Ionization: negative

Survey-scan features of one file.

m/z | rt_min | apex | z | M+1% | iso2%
115.922 | 6.51 | 2.1e1 | - | - | -
101.940 | 6.51 | 8.1e0 | - | - | -
145.932 | 6.52 | 1.1e1 | - | - | -
174.883 | 6.52 | 7.7e0 | - | - | -
115.919 | 6.53 | 2.0e1 | - | - | -
146.942 | 6.54 | 1.6e1 | - | - | -
100.933 | 6.54 | 1.5e1 | - | - | -
162.983 | 6.55 | 1.3e1 | - | - | -
145.937 | 6.55 | 1.0e1 | - | - | -
218.874 | 6.55 | 8.1e0 | - | - | -
603.342 | 6.56 | 1.2e1 | - | - | -
134.893 | 6.57 | 1.0e1 | - | - | -
162.988 | 6.59 | 1.1e1 | - | - | -
612.106 | 6.59 | 5.8e0 | - | - | -
645.201 | 6.59 | 4.1e0 | - | - | -
216.847 | 6.59 | 3.3e0 | - | - | -
118.993 | 6.60 | 1.2e1 | - | - | -
187.982 | 6.61 | 6.1e0 | - | - | -
501.294 | 6.61 | 6.1e0 | - | - | -
173.870 | 6.62 | 9.3e0 | - | - | -
134.902 | 6.62 | 6.1e0 | - | - | -
225.113 | 6.64 | 9.1e0 | - | - | -
117.934 | 6.64 | 8.9e0 | - | - | -
125.875 | 6.66 | 1.9e1 | - | - | -
100.930 | 6.66 | 1.3e1 | - | - | -
162.837 | 6.66 | 1.0e1 | - | - | -
183.022 | 6.67 | 1.7e1 | - | - | -
135.905 | 6.67 | 4.0e0 | - | - | -
115.920 | 6.68 | 1.9e1 | - | - | -
134.891 | 6.68 | 6.1e0 | - | - | -
123.909 | 6.68 | 3.0e0 | - | - | -
573.291 | 6.69 | 5.1e0 | - | - | -
146.941 | 6.70 | 1.6e1 | - | - | -
100.932 | 6.71 | 1.8e1 | - | - | -
218.871 | 6.72 | 1.0e1 | - | - | -
101.941 | 6.73 | 9.8e0 | - | - | -
172.827 | 6.75 | 4.1e0 | - | - | -
134.988 | 6.77 | 1.1e1 | - | - | -
144.921 | 6.77 | 7.1e0 | - | - | -
125.876 | 6.78 | 2.5e1 | - | - | -
751.401 | 6.79 | 8.8e0 | - | - | -
229.013 | 6.80 | 5.1e0 | - | - | -
170.839 | 6.81 | 6.1e0 | - | - | -
115.920 | 6.82 | 2.8e1 | - | - | -
118.996 | 6.82 | 7.1e0 | - | - | -
100.939 | 6.82 | 1.6e1 | - | - | -
127.870 | 6.82 | 1.3e1 | - | - | -
218.868 | 6.83 | 1.1e1 | - | - | -
190.937 | 6.83 | 6.3e0 | - | - | -
162.988 | 6.84 | 1.3e1 | - | - | -
114.933 | 6.84 | 6.4e0 | - | - | -
122.898 | 6.84 | 6.1e0 | - | - | -
144.918 | 6.85 | 7.1e0 | - | - | -
159.862 | 6.86 | 4.1e0 | - | - | -
103.919 | 6.87 | 1.8e1 | - | - | -
146.941 | 6.88 | 1.8e1 | - | - | -
144.924 | 6.88 | 7.1e0 | - | - | -
118.935 | 6.88 | 5.1e0 | - | - | -
118.915 | 6.88 | 3.0e0 | - | - | -
174.878 | 6.89 | 1.2e1 | - | - | -
178.979 | 6.89 | 9.8e0 | - | - | -
141.870 | 6.91 | 6.1e0 | - | - | -
117.930 | 6.92 | 1.6e1 | - | - | -
114.938 | 6.92 | 1.0e1 | - | - | -
190.930 | 6.92 | 7.1e0 | - | - | -
112.986 | 6.93 | 5.1e0 | - | - | -
123.909 | 6.93 | 3.0e0 | - | - | -
145.933 | 6.94 | 1.2e1 | - | - | -
178.983 | 6.94 | 1.1e1 | - | - | -
102.950 | 6.97 | 2.7e1 | - | - | -
217.859 | 6.97 | 7.1e0 | - | - | -
160.843 | 6.99 | 8.1e0 | - | - | -
114.934 | 7.00 | 1.0e1 | - | - | -
262.863 | 7.00 | 7.1e0 | - | - | -
183.019 | 7.02 | 1.7e1 | - | - | -
187.982 | 7.04 | 4.1e0 | - | - | -
467.793 | 7.06 | 2.0e0 | - | - | -
543.319 | 7.08 | 8.1e0 | - | - | -
117.930 | 7.11 | 1.8e1 | - | - | -
146.938 | 7.11 | 1.7e1 | - | - | -
134.988 | 7.11 | 1.3e1 | - | - | -
190.924 | 7.11 | 7.1e0 | - | - | -
206.975 | 7.12 | 2.2e1 | - | - | -
127.877 | 7.12 | 1.4e1 | - | - | -
162.842 | 7.12 | 7.1e0 | - | - | -
163.844 | 7.13 | 5.1e0 | - | - | -
135.909 | 7.15 | 6.1e0 | - | - | -
100.934 | 7.16 | 1.9e1 | - | - | -
125.875 | 7.18 | 2.3e1 | - | - | -
115.921 | 7.19 | 2.7e1 | - | - | -
127.869 | 7.19 | 1.6e1 | - | - | -
505.339 | 7.19 | 6.1e0 | - | - | -
134.895 | 7.20 | 6.5e0 | - | - | -
162.982 | 7.21 | 1.6e1 | - | - | -
118.937 | 7.22 | 7.1e0 | - | - | -
153.879 | 7.22 | 5.1e0 | - | - | -
146.940 | 7.23 | 1.6e1 | - | - | -
178.982 | 7.24 | 1.0e1 | - | - | -
174.832 | 7.24 | 3.0e0 | - | - | -
551.347 | 7.25 | 3.0e0 | - | - | -
144.926 | 7.26 | 1.2e1 | - | - | -
134.989 | 7.26 | 1.4e1 | - | - | -
270.870 | 7.26 | 9.1e0 | - | - | -
118.940 | 7.26 | 7.1e0 | - | - | -
128.890 | 7.26 | 3.0e0 | - | - | -
103.921 | 7.27 | 1.8e1 | - | - | -
114.936 | 7.27 | 1.1e1 | - | - | -
115.921 | 7.28 | 2.4e1 | - | - | -
172.872 | 7.28 | 7.1e0 | - | - | -
503.335 | 7.28 | 4.1e0 | - | - | -
162.837 | 7.29 | 9.1e0 | - | - | -
118.991 | 7.29 | 6.1e0 | - | - | -
141.871 | 7.29 | 5.1e0 | - | - | -
143.871 | 7.30 | 4.1e0 | - | - | -
751.401 | 7.30 | 3.0e0 | - | - | -
123.905 | 7.31 | 7.1e0 | - | - | -
262.865 | 7.31 | 1.2e1 | - | - | -
645.286 | 7.32 | 7.1e0 | - | - | -
614.280 | 7.32 | 3.0e0 | - | - | -
242.179 | 7.33 | 3.5e1 | - | - | -
225.888 | 7.33 | 4.1e0 | - | - | -
215.860 | 7.34 | 5.1e0 | - | - | -
199.807 | 7.34 | 3.0e0 | - | - | -
127.874 | 7.36 | 1.8e1 | - | - | -
145.935 | 7.36 | 1.2e1 | - | - | -
218.874 | 7.38 | 8.8e0 | - | - | -
173.926 | 7.38 | 4.1e0 | - | - | -
103.918 | 7.39 | 1.2e1 | - | - | -
136.896 | 7.39 | 6.1e0 | - | - | -
189.866 | 7.41 | 5.1e0 | - | - | -
134.991 | 7.42 | 1.5e1 | - | - | -
115.922 | 7.43 | 2.6e1 | - | - | -
291.179 | 7.43 | 7.1e0 | - | - | -
225.896 | 7.43 | 4.1e0 | - | - | -
839.458 | 7.45 | 3.0e0 | - | - | -
117.929 | 7.46 | 2.7e1 | - | - | -
100.934 | 7.46 | 1.7e1 | - | - | -
207.842 | 7.47 | 7.1e0 | - | - | -
171.938 | 7.48 | 5.1e0 | - | - | -
206.973 | 7.48 | 2.4e1 | - | - | -
146.942 | 7.48 | 1.6e1 | - | - | -
605.334 | 7.48 | 6.1e0 | - | - | -
102.950 | 7.50 | 3.0e1 | - | - | -
134.987 | 7.51 | 1.4e1 | - | - | -
589.367 | 7.51 | 9.1e0 | - | - | -
141.872 | 7.51 | 7.9e0 | - | - | -
144.923 | 7.52 | 9.1e0 | - | - | -
216.874 | 7.52 | 4.8e0 | - | - | -
125.876 | 7.53 | 3.3e1 | - | - | -
117.932 | 7.53 | 1.9e1 | - | - | -
145.931 | 7.53 | 1.3e1 | - | - | -
104.929 | 7.53 | 6.8e0 | - | - | -
135.901 | 7.53 | 6.1e0 | - | - | -
183.017 | 7.54 | 1.2e1 | - | - | -
146.937 | 7.55 | 1.3e1 | - | - | -
217.872 | 7.56 | 7.1e0 | - | - | -
114.932 | 7.56 | 6.5e0 | - | - | -
115.920 | 7.57 | 2.5e1 | - | - | -
172.871 | 7.58 | 7.6e0 | - | - | -
118.994 | 7.59 | 8.1e0 | - | - | -
244.896 | 7.59 | 3.0e0 | - | - | -
137.007 | 7.59 | 3.1e1 | - | - | -
125.874 | 7.60 | 2.1e1 | - | - | -
160.842 | 7.60 | 1.5e1 | - | - | -
205.850 | 7.60 | 6.1e0 | - | - | -
146.942 | 7.61 | 1.4e1 | - | - | -
145.937 | 7.64 | 1.3e1 | - | - | -
141.873 | 7.64 | 4.1e0 | - | - | -
173.871 | 7.65 | 1.4e1 | - | - | -
179.847 | 7.65 | 4.1e0 | - | - | -
115.923 | 7.66 | 2.9e1 | - | - | -
100.931 | 7.66 | 2.1e1 | - | - | -
112.981 | 7.66 | 4.1e0 | - | - | -
262.859 | 7.67 | 9.1e0 | - | - | -
118.998 | 7.67 | 9.1e0 | - | - | -
161.878 | 7.67 | 4.1e0 | - | - | -
125.876 | 7.68 | 2.6e1 | - | - | -
160.923 | 7.68 | 2.5e0 | - | - | -
125.931 | 7.69 | 1.3e1 | - | - | -
177.845 | 7.70 | 4.1e0 | - | - | -
547.342 | 7.70 | 4.1e0 | - | - | -
123.906 | 7.70 | 7.1e0 | - | - | -
156.896 | 7.70 | 2.0e0 | - | - | -
112.984 | 7.71 | 4.1e0 | - | - | -
557.292 | 7.71 | 4.1e0 | - | - | -
159.868 | 7.72 | 7.0e0 | - | - | -
100.937 | 7.73 | 1.5e1 | - | - | -
146.944 | 7.73 | 1.5e1 | - | - | -
135.902 | 7.73 | 7.1e0 | - | - | -
175.864 | 7.74 | 4.1e0 | - | - | -
117.928 | 7.75 | 1.7e1 | - | - | -
172.826 | 7.75 | 6.1e0 | - | - | -
122.897 | 7.76 | 5.1e0 | - | - | -
198.875 | 7.78 | 3.0e0 | - | - | -
153.873 | 7.80 | 5.1e0 | - | - | -
100.956 | 7.80 | 2.7e0 | - | - | -
243.797 | 7.80 | 2.0e0 | - | - | -
783.605 | 7.80 | 2.0e0 | - | - | -
118.928 | 7.81 | 4.6e0 | - | - | -
122.893 | 7.81 | 4.1e0 | - | - | -
496.731 | 7.81 | 3.0e0 | - | - | -
130.889 | 7.81 | 2.0e0 | - | - | -
173.876 | 7.81 | 1.1e1 | - | - | -
136.890 | 7.81 | 7.7e0 | - | - | -
206.975 | 7.82 | 1.7e1 | - | - | -
144.882 | 7.82 | 3.9e0 | - | - | -
104.931 | 7.83 | 5.1e0 | - | - | -
143.987 | 7.83 | 3.0e0 | - | - | -
217.869 | 7.84 | 1.0e1 | - | - | -
129.893 | 7.84 | 5.1e0 | - | - | -
162.984 | 7.85 | 1.0e1 | - | - | -
128.931 | 7.85 | 6.4e0 | - | - | -
100.930 | 7.86 | 1.8e1 | - | - | -
135.906 | 7.86 | 4.1e0 | - | - | -
100.934 | 7.86 | 2.1e1 | - | - | -
127.874 | 7.86 | 1.9e1 | - | - | -
180.984 | 7.86 | 3.0e0 | - | - | -
838.446 | 7.86 | 3.0e0 | - | - | -
178.981 | 7.87 | 1.2e1 | - | - | -
112.984 | 7.87 | 7.1e0 | - | - | -
130.883 | 7.87 | 6.1e0 | - | - | -
178.862 | 7.87 | 4.1e0 | - | - | -
160.847 | 7.89 | 1.4e1 | - | - | -
145.933 | 7.90 | 1.2e1 | - | - | -
170.825 | 7.91 | 5.1e0 | - | - | -
376.781 | 7.91 | 4.1e0 | - | - | -
469.779 | 7.91 | 4.1e0 | - | - | -
102.949 | 7.92 | 2.7e1 | - | - | -
173.883 | 7.92 | 1.4e1 | - | - | -
162.846 | 7.92 | 1.2e1 | - | - | -
122.901 | 7.92 | 1.1e1 | - | - | -
135.904 | 7.92 | 7.1e0 | - | - | -
262.860 | 7.92 | 6.6e0 | - | - | -
179.843 | 7.92 | 4.1e0 | - | - | -
123.907 | 7.92 | 5.9e0 | - | - | -
183.012 | 7.93 | 1.1e1 | - | - | -
206.977 | 7.95 | 1.9e1 | - | - | -
163.871 | 7.95 | 7.1e0 | - | - | -
103.922 | 7.97 | 1.6e1 | - | - | -
162.988 | 7.97 | 1.3e1 | - | - | -
162.835 | 7.97 | 1.1e1 | - | - | -
146.941 | 7.97 | 1.7e1 | - | - | -
145.934 | 7.98 | 1.1e1 | - | - | -
144.928 | 7.98 | 1.0e1 | - | - | -
190.933 | 7.98 | 6.3e0 | - | - | -
563.109 | 7.99 | 3.2e1 | - | - | -
117.928 | 7.99 | 2.1e1 | - | - | -
405.265 | 7.99 | 6.1e0 | - | - | -
100.937 | 8.00 | 1.4e1 | - | - | -
173.874 | 8.00 | 1.2e1 | - | - | -
127.867 | 8.02 | 1.4e1 | - | - | -
160.847 | 8.02 | 1.0e1 | - | - | -
101.938 | 8.02 | 9.3e0 | - | - | -
125.933 | 8.02 | 7.1e0 | - | - | -
206.973 | 8.03 | 1.5e1 | - | - | -
143.867 | 8.03 | 8.1e0 | - | - | -
162.984 | 8.03 | 1.4e1 | - | - | -
118.930 | 8.03 | 5.1e0 | - | - | -
555.272 | 8.03 | 5.1e0 | - | - | -
100.931 | 8.04 | 1.7e1 | - | - | -
103.922 | 8.06 | 1.7e1 | - | - | -
118.993 | 8.06 | 1.0e1 | - | - | -
143.985 | 8.06 | 4.1e0 | - | - | -
125.877 | 8.08 | 2.8e1 | - | - | -
134.892 | 8.09 | 1.6e1 | - | - | -
162.980 | 8.10 | 1.2e1 | - | - | -
114.940 | 8.11 | 1.3e1 | - | - | -
197.820 | 8.11 | 7.1e0 | - | - | -
562.107 | 8.13 | 1.6e1 | - | - | -
127.873 | 8.14 | 1.8e1 | - | - | -
135.907 | 8.14 | 9.1e0 | - | - | -
114.935 | 8.16 | 1.3e1 | - | - | -
151.881 | 8.16 | 8.1e0 | - | - | -
152.907 | 8.16 | 3.0e0 | - | - | -
134.893 | 8.17 | 1.6e1 | - | - | -
138.906 | 8.17 | 3.0e0 | - | - | -
253.802 | 8.17 | 2.0e0 | - | - | -
172.867 | 8.19 | 1.4e1 | - | - | -
199.857 | 8.19 | 7.7e0 | - | - | -
199.806 | 8.19 | 6.1e0 | - | - | -
120.906 | 8.19 | 3.0e0 | - | - | -
227.900 | 8.20 | 3.0e0 | - | - | -
118.997 | 8.21 | 6.5e0 | - | - | -
511.263 | 8.22 | 1.1e1 | - | - | -
127.870 | 8.23 | 1.7e1 | - | - | -
170.832 | 8.23 | 9.4e0 | - | - | -
172.831 | 8.23 | 8.7e0 | - | - | -
143.873 | 8.23 | 6.1e0 | - | - | -
146.936 | 8.25 | 1.6e1 | - | - | -
260.876 | 8.25 | 2.9e0 | - | - | -
117.930 | 8.25 | 1.7e1 | - | - | -
162.984 | 8.25 | 1.0e1 | - | - | -
115.995 | 8.25 | 2.0e0 | - | - | -
162.849 | 8.27 | 1.1e1 | - | - | -
125.930 | 8.27 | 1.1e1 | - | - | -
101.939 | 8.28 | 9.1e0 | - | - | -
517.107 | 8.28 | 7.1e0 | - | - | -
100.935 | 8.29 | 2.3e1 | - | - | -
206.976 | 8.29 | 2.1e1 | - | - | -
165.866 | 8.29 | 4.1e0 | - | - | -
180.862 | 8.30 | 3.0e0 | - | - | -
134.899 | 8.30 | 1.4e1 | - | - | -
142.944 | 8.31 | 2.0e0 | - | - | -
219.875 | 8.31 | 2.0e0 | - | - | -
103.924 | 8.32 | 1.3e1 | - | - | -
183.013 | 8.32 | 1.0e1 | - | - | -
197.815 | 8.32 | 1.0e1 | - | - | -
229.024 | 8.32 | 5.1e0 | - | - | -
217.864 | 8.33 | 7.1e0 | - | - | -
161.878 | 8.34 | 9.1e0 | - | - | -
925.517 | 8.34 | 2.0e0 | - | - | -
172.832 | 8.35 | 8.1e0 | - | - | -
134.987 | 8.35 | 1.5e1 | - | - | -
252.835 | 8.35 | 3.0e0 | - | - | -
511.266 | 8.36 | 1.1e1 | - | - | -
125.875 | 8.38 | 3.0e1 | - | - | -
114.938 | 8.38 | 7.5e0 | - | - | -
155.867 | 8.38 | 4.1e0 | - | - | -
145.932 | 8.39 | 1.8e1 | - | - | -
112.982 | 8.39 | 8.1e0 | - | - | -
160.911 | 8.39 | 3.0e0 | - | - | -
127.874 | 8.40 | 2.1e1 | - | - | -
143.873 | 8.40 | 4.1e0 | - | - | -
197.864 | 8.40 | 3.0e0 | - | - | -
127.871 | 8.41 | 2.5e1 | - | - | -
141.869 | 8.41 | 8.1e0 | - | - | -
174.831 | 8.41 | 4.1e0 | - | - | -
178.847 | 8.41 | 3.0e0 | - | - | -
134.897 | 8.41 | 1.4e1 | - | - | -
135.903 | 8.41 | 1.2e1 | - | - | -
104.933 | 8.41 | 6.1e0 | - | - | -
162.843 | 8.42 | 1.2e1 | - | - | -
318.973 | 8.43 | 2.0e0 | - | - | -
128.933 | 8.44 | 5.3e0 | - | - | -
103.922 | 8.45 | 1.3e1 | - | - | -
103.917 | 8.46 | 1.5e1 | - | - | -
144.927 | 8.46 | 1.3e1 | - | - | -
183.015 | 8.46 | 1.1e1 | - | - | -
170.848 | 8.46 | 9.1e0 | - | - | -
1997.891 | 8.46 | 4.1e0 | - | - | -
163.898 | 8.46 | 4.1e0 | - | - | -
125.927 | 8.47 | 1.6e1 | - | - | -
135.902 | 8.47 | 9.1e0 | - | - | -
190.877 | 8.47 | 4.1e0 | - | - | -
124.890 | 8.47 | 2.0e0 | - | - | -
118.924 | 8.48 | 8.1e0 | - | - | -
141.938 | 8.48 | 2.0e0 | - | - | -
379.794 | 8.49 | 6.1e0 | - | - | -
115.922 | 8.50 | 3.6e1 | - | - | -
117.930 | 8.50 | 1.9e1 | - | - | -
185.870 | 8.50 | 4.1e0 | - | - | -
141.868 | 8.51 | 1.0e1 | - | - | -
150.908 | 8.51 | 6.6e0 | - | - | -
176.852 | 8.51 | 3.0e0 | - | - | -
613.265 | 8.51 | 2.0e0 | - | - | -
178.867 | 8.52 | 5.8e0 | - | - | -
165.909 | 8.52 | 4.2e0 | - | - | -
122.898 | 8.53 | 8.1e0 | - | - | -
100.934 | 8.54 | 2.5e1 | - | - | -
195.814 | 8.54 | 7.1e0 | - | - | -
548.134 | 8.54 | 3.0e0 | - | - | -
210.864 | 8.54 | 3.0e0 | - | - | -
172.867 | 8.55 | 8.1e0 | - | - | -
122.893 | 8.55 | 8.0e0 | - | - | -
207.840 | 8.56 | 9.1e0 | - | - | -
162.986 | 8.56 | 9.1e0 | - | - | -
1073.437 | 8.56 | 2.0e0 | - | - | -
129.874 | 8.57 | 9.1e0 | - | - | -
243.810 | 8.57 | 3.0e0 | - | - | -
575.184 | 8.57 | 3.0e0 | - | - | -
208.845 | 8.57 | 3.0e0 | - | - | -
118.995 | 8.58 | 8.5e0 | - | - | -
206.979 | 8.59 | 1.8e1 | - | - | -
508.714 | 8.59 | 2.0e0 | - | - | -
386.112 | 8.59 | 2.0e0 | - | - | -
145.934 | 8.60 | 1.2e1 | - | - | -
168.840 | 8.60 | 6.5e0 | - | - | -
216.857 | 8.60 | 5.1e0 | - | - | -
941.392 | 8.60 | 2.0e0 | - | - | -
429.814 | 8.61 | 3.0e0 | - | - | -
243.871 | 8.61 | 3.0e0 | - | - | -
1044.350 | 8.61 | 2.0e0 | - | - | -
195.811 | 8.62 | 1.0e1 | - | - | -
199.815 | 8.62 | 7.1e0 | - | - | -
161.851 | 8.62 | 5.1e0 | - | - | -
165.841 | 8.62 | 4.1e0 | - | - | -
177.862 | 8.62 | 4.1e0 | - | - | -
150.913 | 8.62 | 4.1e0 | - | - | -
190.832 | 8.63 | 3.0e0 | - | - | -
141.875 | 8.64 | 1.1e1 | - | - | -
162.841 | 8.65 | 1.6e1 | - | - | -
125.928 | 8.65 | 1.6e1 | - | - | -
172.832 | 8.65 | 9.1e0 | - | - | -
184.856 | 8.65 | 5.1e0 | - | - | -
151.923 | 8.65 | 5.1e0 | - | - | -
136.906 | 8.66 | 7.1e0 | - | - | -
534.788 | 8.66 | 2.0e0 | - | - | -
206.823 | 8.67 | 6.1e0 | - | - | -
126.887 | 8.67 | 4.1e0 | - | - | -
146.940 | 8.68 | 1.2e1 | - | - | -
